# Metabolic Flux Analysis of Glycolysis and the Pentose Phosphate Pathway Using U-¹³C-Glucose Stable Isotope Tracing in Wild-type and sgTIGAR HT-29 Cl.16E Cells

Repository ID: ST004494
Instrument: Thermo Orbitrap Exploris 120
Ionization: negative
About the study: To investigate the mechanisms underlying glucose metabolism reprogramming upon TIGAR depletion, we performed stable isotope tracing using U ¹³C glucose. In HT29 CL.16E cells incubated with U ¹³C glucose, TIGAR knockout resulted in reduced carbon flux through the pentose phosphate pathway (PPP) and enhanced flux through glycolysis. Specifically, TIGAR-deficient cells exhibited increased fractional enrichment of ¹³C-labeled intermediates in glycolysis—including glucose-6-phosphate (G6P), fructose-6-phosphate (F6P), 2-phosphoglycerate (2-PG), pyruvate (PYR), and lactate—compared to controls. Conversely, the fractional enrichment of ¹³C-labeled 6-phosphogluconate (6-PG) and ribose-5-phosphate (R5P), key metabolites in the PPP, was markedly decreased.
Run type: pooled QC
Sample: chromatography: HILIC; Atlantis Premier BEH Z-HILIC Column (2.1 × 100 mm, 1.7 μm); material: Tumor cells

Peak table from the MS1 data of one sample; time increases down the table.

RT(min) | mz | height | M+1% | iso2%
6.12 | 562.047 | 4.3e4 | - | -
6.12 | 682.004 | 4.0e4 | - | -
6.12 | 702.118 | 3.8e4 | - | -
6.12 | 724.099 | 3.8e4 | - | -
6.12 | 865.064 | 3.7e4 | - | -
6.12 | 887.048 | 2.9e4 | - | -
6.13 | 584.024 | 3.1e4 | - | -
6.13 | 424.076 | 2.9e4 | - | -
6.13 | 461.078 | 6.7e4 | 22 | -
6.13 | 453.075 | 6.2e4 | - | -
6.13 | 540.055 | 6.0e4 | - | -
6.13 | 535.079 | 5.9e4 | - | -
6.14 | 583.043 | 5.7e4 | - | -
6.14 | 485.073 | 5.4e4 | - | -
6.14 | 724.975 | 5.0e4 | - | -
6.14 | 779.955 | 4.5e4 | - | -
6.14 | 660.005 | 4.3e4 | - | -
6.14 | 498.920 | 4.2e4 | - | -
6.14 | 633.045 | 3.7e4 | - | -
6.14 | 864.079 | 3.4e4 | - | -
6.15 | 617.891 | 2.7e5 | 8 | -
6.15 | 737.840 | 2.1e5 | - | -
6.15 | 537.063 | 1.7e5 | 20 | 14
6.15 | 519.924 | 1.3e5 | - | -
6.15 | 800.958 | 1.2e5 | - | -
6.15 | 920.908 | 9.8e4 | 17 | -
6.15 | 681.010 | 9.7e4 | - | -
6.15 | 611.063 | 9.3e4 | 20 | -
6.15 | 702.993 | 9.2e4 | - | -
6.15 | 822.943 | 8.3e4 | - | -
6.15 | 497.944 | 6.7e4 | - | -
6.15 | 942.893 | 6.4e4 | - | -
6.15 | 977.739 | 6.1e4 | - | -
6.15 | 559.045 | 4.4e4 | 17 | -
6.15 | 655.848 | 4.1e4 | - | -
6.15 | 844.926 | 4.1e4 | - | -
6.15 | 757.971 | 3.6e4 | - | -
6.15 | 641.872 | 3.3e4 | - | -
6.15 | 731.013 | 3.2e4 | - | -
6.15 | 895.746 | 3.2e4 | - | -
6.16 | 456.808 | 2.1e5 | - | -
6.16 | 639.874 | 1.9e5 | - | -
6.16 | 523.048 | 1.6e5 | 17 | 14
6.16 | 576.757 | 1.3e5 | - | -
6.16 | 759.824 | 1.2e5 | - | -
6.16 | 478.789 | 7.4e4 | - | -
6.16 | 661.858 | 6.6e4 | - | -
6.16 | 805.991 | 6.3e4 | 22 | -
6.16 | 541.907 | 6.0e4 | - | -
6.16 | 781.808 | 5.5e4 | - | -
6.16 | 739.838 | 4.9e4 | - | -
6.16 | 989.056 | 4.9e4 | - | -
6.16 | 686.043 | 4.6e4 | - | -
6.16 | 901.756 | 4.3e4 | - | -
6.16 | 592.730 | 4.1e4 | - | -
6.16 | 578.968 | 3.9e4 | - | -
6.16 | 775.798 | 3.6e4 | - | -
6.16 | 925.939 | 3.4e4 | - | -
6.16 | 642.999 | 3.4e4 | - | -
6.16 | 442.017 | 3.2e4 | - | -
6.17 | 708.025 | 2.4e5 | 20 | 7
6.17 | 827.974 | 1.1e5 | 20 | -
6.17 | 891.091 | 7.1e4 | - | -
6.17 | 869.108 | 6.9e4 | - | -
6.17 | 947.924 | 5.7e4 | - | -
6.17 | 545.030 | 5.6e4 | 15 | 14
6.17 | 1011.041 | 5.0e4 | 40 | 20
6.17 | 405.067 | 4.8e4 | 22 | -
6.17 | 563.890 | 3.4e4 | - | -
6.18 | 610.057 | 2.6e5 | - | -
6.18 | 730.010 | 1.4e5 | - | -
6.18 | 771.141 | 8.9e4 | 22 | -
6.18 | 913.074 | 6.1e4 | - | -
6.18 | 751.991 | 4.5e4 | - | -
6.18 | 1033.025 | 4.5e4 | - | -
6.18 | 567.014 | 3.8e4 | - | -
6.18 | 935.058 | 3.7e4 | - | -
6.18 | 871.945 | 2.8e4 | - | -
6.18 | 632.039 | 9.5e4 | - | -
6.18 | 793.123 | 7.8e4 | 26 | -
6.18 | 714.042 | 3.5e4 | - | -
6.18 | 815.104 | 3.4e4 | - | -
6.18 | 918.331 | 3.1e4 | 38 | -
6.19 | 510.071 | 2.9e4 | - | -
6.19 | 529.131 | 2.9e4 | - | -
6.20 | 447.063 | 1.9e5 | 17 | -
6.20 | 469.045 | 7.4e4 | - | -
6.20 | 502.982 | 3.3e4 | - | -
6.21 | 830.984 | 1.2e5 | - | -
6.21 | 815.007 | 9.4e4 | 38 | -
6.21 | 852.968 | 7.2e4 | - | -
6.21 | 767.875 | 5.8e4 | - | -
6.22 | 733.007 | 1.5e5 | - | -
6.22 | 669.898 | 1.5e5 | - | -
6.22 | 729.919 | 1.1e5 | - | -
6.22 | 809.001 | 1.1e5 | - | -
6.22 | 793.023 | 1.0e5 | - | -
6.22 | 482.002 | 4.0e4 | - | -
6.22 | 976.029 | 3.7e4 | - | -
6.22 | 795.949 | 3.2e4 | - | -
6.22 | 576.946 | 2.3e5 | 44 | -
6.22 | 689.054 | 2.1e5 | - | -
6.22 | 627.933 | 1.7e5 | - | -
6.22 | 905.961 | 9.8e4 | - | -
6.22 | 630.481 | 9.1e4 | - | -
6.22 | 874.402 | 8.4e4 | - | -
6.22 | 714.949 | 5.7e4 | - | -
6.23 | 603.955 | 2.3e5 | - | -
6.23 | 1035.454 | 1.9e5 | 36 | -
6.23 | 626.935 | 1.9e5 | - | -
6.23 | 852.920 | 1.8e5 | - | -
6.23 | 887.929 | 1.7e5 | 128 | -
6.23 | 421.065 | 1.7e5 | - | -
6.23 | 883.976 | 1.6e5 | - | -
6.23 | 894.966 | 1.5e5 | 64 | -
6.23 | 629.905 | 1.4e5 | - | -
6.23 | 826.413 | 1.3e5 | - | -
6.23 | 711.940 | 9.0e4 | - | -
6.23 | 873.489 | 6.4e4 | 101 | -
6.23 | 770.026 | 6.3e4 | - | -
6.23 | 417.016 | 4.1e4 | - | -
6.24 | 547.943 | 2.6e5 | 21 | -
6.24 | 543.944 | 2.1e5 | - | -
6.24 | 561.907 | 1.8e5 | - | -
6.24 | 545.431 | 1.5e5 | - | -
6.24 | 811.923 | 1.2e5 | 44 | -
6.24 | 704.945 | 1.1e5 | - | -
6.24 | 704.278 | 9.0e4 | - | -
6.24 | 559.907 | 8.8e4 | - | -
6.24 | 482.939 | 8.5e4 | - | -
6.24 | 809.918 | 7.2e4 | - | -
6.24 | 487.978 | 6.7e4 | - | -
6.24 | 507.012 | 6.4e4 | - | -
6.24 | 490.997 | 5.8e4 | - | -
6.24 | 536.448 | 5.1e4 | - | -
6.24 | 563.933 | 5.0e4 | - | -
6.24 | 901.914 | 4.8e4 | - | -
6.24 | 685.946 | 4.5e4 | - | -
6.25 | 841.430 | 2.1e5 | 91 | -
6.25 | 895.589 | 1.5e5 | 99 | -
6.25 | 588.437 | 1.2e5 | - | -
6.25 | 474.893 | 8.3e4 | - | -
6.25 | 903.583 | 6.4e4 | - | -
6.25 | 551.439 | 6.3e4 | - | -
6.25 | 504.478 | 5.2e4 | - | -
6.25 | 865.406 | 4.7e4 | - | -
6.25 | 734.009 | 4.6e4 | - | -
6.25 | 524.963 | 3.8e4 | - | -
6.25 | 630.982 | 3.7e4 | - | -
6.25 | 852.420 | 2.1e5 | 80 | -
6.25 | 842.430 | 1.6e5 | 51 | -
6.25 | 884.478 | 1.2e5 | 108 | -
6.25 | 853.921 | 1.1e5 | - | -
6.25 | 619.491 | 1.0e5 | 73 | -
6.25 | 880.602 | 8.6e4 | 164 | -
6.25 | 893.586 | 7.5e4 | - | -
6.25 | 836.906 | 6.5e4 | - | -
6.25 | 900.581 | 5.6e4 | - | -
6.25 | 482.960 | 4.8e4 | - | -
6.26 | 800.432 | 2.2e5 | 67 | -
6.26 | 535.948 | 1.7e5 | - | -
6.26 | 825.413 | 1.5e5 | 122 | -
6.26 | 863.410 | 1.3e5 | 89 | -
6.26 | 590.951 | 9.2e4 | - | -
6.26 | 509.949 | 9.2e4 | - | -
6.26 | 810.417 | 6.6e4 | - | -
6.26 | 910.247 | 4.5e4 | - | -
6.27 | 550.440 | 2.1e5 | - | -
6.27 | 811.421 | 1.9e5 | 64 | -
6.27 | 546.936 | 1.8e5 | 44 | -
6.27 | 822.412 | 1.7e5 | 60 | -
6.27 | 895.466 | 1.2e5 | - | -
6.27 | 895.257 | 1.1e5 | - | -
6.27 | 556.421 | 8.0e4 | - | -
6.27 | 826.914 | 7.6e4 | - | -
6.27 | 902.584 | 7.5e4 | 127 | -
6.27 | 905.955 | 6.7e4 | 117 | -
6.27 | 794.943 | 6.4e4 | - | -
6.27 | 834.401 | 6.3e4 | - | -
6.27 | 798.928 | 6.3e4 | - | -
6.27 | 860.412 | 6.0e4 | - | -
6.27 | 612.934 | 5.9e4 | - | -
6.28 | 691.963 | 2.6e5 | 42 | 19
6.28 | 560.931 | 1.5e5 | 61 | -
6.28 | 648.917 | 1.3e5 | 62 | -
6.28 | 565.913 | 1.3e5 | 26 | 29
6.28 | 587.945 | 1.2e5 | - | -
6.28 | 598.929 | 1.2e5 | 57 | -
6.28 | 557.927 | 1.1e5 | 65 | -
6.28 | 833.402 | 6.3e4 | - | -
6.28 | 1018.476 | 6.3e4 | - | -
6.28 | 874.903 | 6.0e4 | 144 | -
6.28 | 820.907 | 5.9e4 | - | -
6.28 | 568.918 | 4.6e4 | - | -
6.29 | 481.000 | 2.4e5 | - | -
6.29 | 730.016 | 1.5e5 | 65 | -
6.29 | 482.996 | 1.1e5 | - | -
6.29 | 885.392 | 6.2e4 | 89 | -
6.29 | 836.405 | 6.0e4 | - | -
6.29 | 707.937 | 6.0e4 | - | -
6.29 | 723.910 | 5.1e4 | - | -
6.29 | 571.924 | 4.8e4 | - | -
6.29 | 1033.947 | 4.6e4 | - | -
6.29 | 769.464 | 4.6e4 | - | -
6.29 | 1005.489 | 2.1e5 | 89 | -
6.29 | 1016.479 | 1.8e5 | 94 | -
6.29 | 1027.468 | 1.5e5 | 77 | -
6.29 | 487.509 | 1.4e5 | 57 | -
6.29 | 773.976 | 1.1e5 | 61 | -
6.29 | 1024.465 | 6.7e4 | - | -
6.29 | 759.981 | 6.2e4 | 52 | -
6.29 | 527.016 | 6.1e4 | - | -
6.29 | 1044.945 | 4.9e4 | - | -
6.29 | 994.000 | 3.5e4 | - | -
6.29 | 731.918 | 3.2e4 | - | -
6.30 | 994.500 | 1.6e5 | 78 | -
6.30 | 1038.456 | 9.8e4 | 111 | -
6.30 | 509.492 | 8.9e4 | 33 | -
6.30 | 523.048 | 8.7e4 | - | -
6.30 | 811.972 | 8.5e4 | 50 | -
6.30 | 784.966 | 7.4e4 | 50 | -
6.30 | 553.139 | 7.4e4 | - | -
6.30 | 954.550 | 5.8e4 | - | -
6.30 | 976.529 | 5.8e4 | 63 | -
6.30 | 753.993 | 5.5e4 | - | -
6.30 | 1010.975 | 4.9e4 | - | -
6.30 | 943.059 | 4.7e4 | - | -
6.30 | 745.893 | 4.0e4 | - | -
6.30 | 988.997 | 3.2e4 | - | -
6.31 | 762.985 | 2.0e5 | 62 | -
6.31 | 498.501 | 1.5e5 | 50 | -
6.31 | 481.998 | 1.2e5 | - | -
6.31 | 681.078 | 1.1e5 | - | -
6.31 | 1013.477 | 6.0e4 | - | -
6.31 | 965.038 | 5.9e4 | 151 | -
6.31 | 770.970 | 5.1e4 | 70 | -
6.31 | 822.963 | 4.6e4 | - | -
6.31 | 506.488 | 4.4e4 | - | -
6.31 | 789.992 | 4.2e4 | - | -
6.31 | 1015.979 | 3.5e4 | - | -
6.31 | 483.996 | 3.0e4 | - | -
6.31 | 998.011 | 2.7e5 | 48 | 27
6.31 | 932.075 | 2.7e5 | 33 | -
6.31 | 873.149 | 2.6e5 | 27 | -
6.31 | 407.070 | 1.6e5 | 16 | -
6.31 | 1019.992 | 1.3e5 | 39 | -
6.31 | 895.131 | 1.3e5 | - | -
6.31 | 437.991 | 1.0e5 | - | -
6.31 | 525.005 | 1.0e5 | - | -
6.31 | 773.980 | 9.5e4 | 86 | -
6.31 | 463.036 | 9.1e4 | - | -
6.31 | 867.035 | 8.9e4 | - | -
6.31 | 992.005 | 8.8e4 | 37 | -
6.31 | 851.166 | 6.4e4 | - | -
6.31 | 786.134 | 5.7e4 | - | -
6.31 | 889.018 | 5.4e4 | - | -
6.31 | 987.521 | 5.4e4 | - | -
6.31 | 748.991 | 4.3e4 | - | -
6.31 | 833.955 | 3.5e4 | - | -
6.31 | 910.996 | 3.3e4 | - | -
6.31 | 1009.498 | 3.1e4 | - | -
6.32 | 551.048 | 9.0e4 | 21 | -
6.32 | 776.026 | 7.0e4 | - | -
6.32 | 753.493 | 6.9e4 | - | -
6.32 | 917.113 | 5.8e4 | - | -
6.32 | 808.115 | 4.8e4 | - | -
6.32 | 798.006 | 4.5e4 | - | -
6.32 | 545.031 | 4.3e4 | - | -
6.32 | 529.052 | 4.0e4 | - | -
6.32 | 897.126 | 3.8e4 | - | -
6.32 | 919.107 | 3.8e4 | - | -
6.32 | 695.125 | 2.9e4 | - | -
6.32 | 717.107 | 2.9e4 | - | -
6.33 | 729.920 | 9.4e4 | 42 | -
6.33 | 445.070 | 8.7e4 | - | -
6.33 | 617.952 | 7.3e4 | 33 | -
6.33 | 1041.978 | 5.0e4 | - | -
6.33 | 520.483 | 4.9e4 | - | -
6.33 | 663.891 | 4.6e4 | - | -
6.33 | 554.021 | 2.9e4 | - | -
6.34 | 587.133 | 1.3e5 | 27 | -
6.34 | 639.936 | 5.8e4 | - | -
6.34 | 795.949 | 5.6e4 | - | -
6.34 | 929.298 | 5.4e4 | - | -
6.34 | 485.018 | 5.1e4 | - | -
6.34 | 767.876 | 4.4e4 | - | -
6.34 | 611.073 | 3.9e4 | - | -
6.34 | 1030.344 | 3.2e4 | - | -
6.35 | 713.946 | 2.1e5 | 26 | 20
6.35 | 767.245 | 1.3e5 | 39 | -
6.35 | 633.053 | 8.4e4 | - | -
6.35 | 567.021 | 7.6e4 | - | -
6.35 | 565.927 | 5.8e4 | - | -
6.35 | 655.036 | 4.1e4 | - | -
6.35 | 691.890 | 4.0e4 | - | -
6.35 | 650.155 | 2.6e5 | 26 | 11
6.35 | 735.937 | 1.0e5 | 21 | -
6.35 | 751.904 | 5.6e4 | 28 | -
6.35 | 868.292 | 5.2e4 | 44 | -
6.35 | 757.918 | 5.0e4 | - | -
6.35 | 672.137 | 4.8e4 | 30 | -
6.35 | 621.037 | 4.2e4 | - | -
6.35 | 417.024 | 3.8e4 | - | -
6.35 | 773.889 | 3.8e4 | - | -
6.35 | 661.919 | 3.6e4 | - | -
6.35 | 855.889 | 2.9e4 | - | -
6.36 | 789.864 | 3.2e4 | - | -
6.39 | 883.035 | 1.2e5 | 27 | 15
6.39 | 905.016 | 1.2e5 | 38 | 17
6.39 | 926.996 | 8.9e4 | 41 | 25
6.39 | 948.977 | 7.9e4 | 34 | 19
6.39 | 802.131 | 7.5e4 | 27 | 16
6.39 | 584.017 | 6.8e4 | 19 | -
6.39 | 824.112 | 6.7e4 | 28 | -
6.39 | 861.056 | 4.9e4 | 46 | -
6.39 | 846.094 | 4.5e4 | 29 | 17
6.39 | 606.000 | 4.3e4 | - | -
6.39 | 627.981 | 3.3e4 | - | -
6.39 | 452.000 | 3.0e4 | 40 | -
6.39 | 964.953 | 3.0e4 | - | -
6.39 | 731.111 | 2.3e5 | 25 | 12
6.39 | 753.093 | 2.0e5 | 26 | 15
6.39 | 775.075 | 1.7e5 | 27 | -
6.39 | 480.028 | 1.5e5 | 14 | -
6.39 | 797.057 | 1.1e5 | 28 | -
6.39 | 562.033 | 1.1e5 | 16 | -
6.39 | 517.985 | 1.0e5 | 13 | -
6.39 | 496.003 | 9.2e4 | - | -
6.39 | 413.999 | 8.7e4 | - | -
6.39 | 709.129 | 7.8e4 | 24 | -
6.39 | 392.017 | 7.6e4 | - | -
6.39 | 819.039 | 7.5e4 | 27 | -
6.39 | 539.967 | 5.3e4 | 14 | -
6.39 | 813.030 | 5.0e4 | - | -
6.39 | 791.049 | 4.1e4 | - | -
6.39 | 917.016 | 4.0e4 | - | -
6.39 | 621.970 | 3.9e4 | - | -
6.39 | 644.034 | 3.9e4 | 21 | -
6.39 | 835.012 | 3.8e4 | - | -
6.39 | 970.963 | 3.7e4 | 41 | -
6.39 | 637.943 | 3.6e4 | - | -
6.39 | 581.091 | 3.5e4 | - | -
6.39 | 502.010 | 3.5e4 | - | -
6.39 | 895.034 | 3.4e4 | - | -
6.39 | 462.992 | 3.4e4 | 36 | -
6.39 | 510.003 | 3.4e4 | - | -
6.39 | 769.067 | 3.3e4 | - | -
6.39 | 533.959 | 3.2e4 | - | -
6.39 | 942.972 | 3.1e4 | - | -
6.39 | 420.007 | 3.1e4 | - | -
6.39 | 660.105 | 2.9e4 | - | -
6.39 | 873.051 | 2.8e4 | - | -
6.40 | 779.060 | 3.5e4 | 38 | -
6.40 | 801.043 | 3.3e4 | - | -
6.41 | 423.993 | 1.3e5 | 14 | -
6.41 | 652.171 | 2.9e4 | 39 | -
6.41 | 484.001 | 2.9e4 | - | -
6.42 | 746.013 | 4.4e4 | - | -
6.42 | 724.029 | 3.3e4 | - | -
6.42 | 812.040 | 3.2e4 | - | -
6.43 | 626.052 | 2.1e5 | 20 | 4
6.43 | 648.033 | 9.8e4 | 20 | -
6.43 | 730.036 | 4.8e4 | - | -
6.44 | 446.965 | 3.1e4 | - | -
6.44 | 410.987 | 5.3e4 | - | -
6.45 | 643.117 | 7.7e4 | 23 | 21
6.45 | 625.160 | 3.2e4 | - | -
6.46 | 663.984 | 2.6e5 | 22 | 5
6.46 | 846.052 | 2.0e5 | 33 | 10
6.46 | 862.025 | 1.9e5 | 28 | 9
6.46 | 884.008 | 1.7e5 | 25 | -
6.46 | 786.032 | 1.5e5 | 25 | 8
6.46 | 642.002 | 1.5e5 | 19 | -
6.46 | 950.039 | 9.6e4 | 30 | -
6.46 | 827.990 | 8.9e4 | 32 | -
6.46 | 928.055 | 8.8e4 | 33 | -
6.46 | 905.989 | 8.7e4 | 32 | -
6.46 | 886.048 | 7.6e4 | 28 | -
6.46 | 780.023 | 7.5e4 | 27 | 12
6.46 | 849.026 | 6.3e4 | 24 | -
6.46 | 987.994 | 5.7e4 | 36 | 15
6.46 | 679.958 | 5.1e4 | 28 | -
6.46 | 972.022 | 5.0e4 | 33 | -
6.46 | 761.960 | 5.0e4 | 27 | 27
6.46 | 1003.967 | 4.3e4 | 32 | -
6.46 | 876.025 | 4.0e4 | 36 | -
6.46 | 827.047 | 3.9e4 | - | -
6.46 | 824.059 | 3.7e4 | 54 | -
6.46 | 994.005 | 3.4e4 | 32 | -
6.46 | 899.981 | 2.9e4 | - | -
6.46 | 849.971 | 2.9e4 | - | -
6.46 | 1032.040 | 2.8e4 | 44 | -
6.47 | 745.986 | 1.3e5 | 20 | -
6.47 | 840.043 | 5.4e4 | 30 | -
6.47 | 783.942 | 5.0e4 | - | -
6.47 | 978.055 | 4.3e4 | 38 | -
6.47 | 956.073 | 4.3e4 | 41 | -
6.47 | 947.114 | 3.8e4 | 42 | -
6.47 | 925.134 | 3.6e4 | 35 | -
6.47 | 826.020 | 3.4e4 | - | -
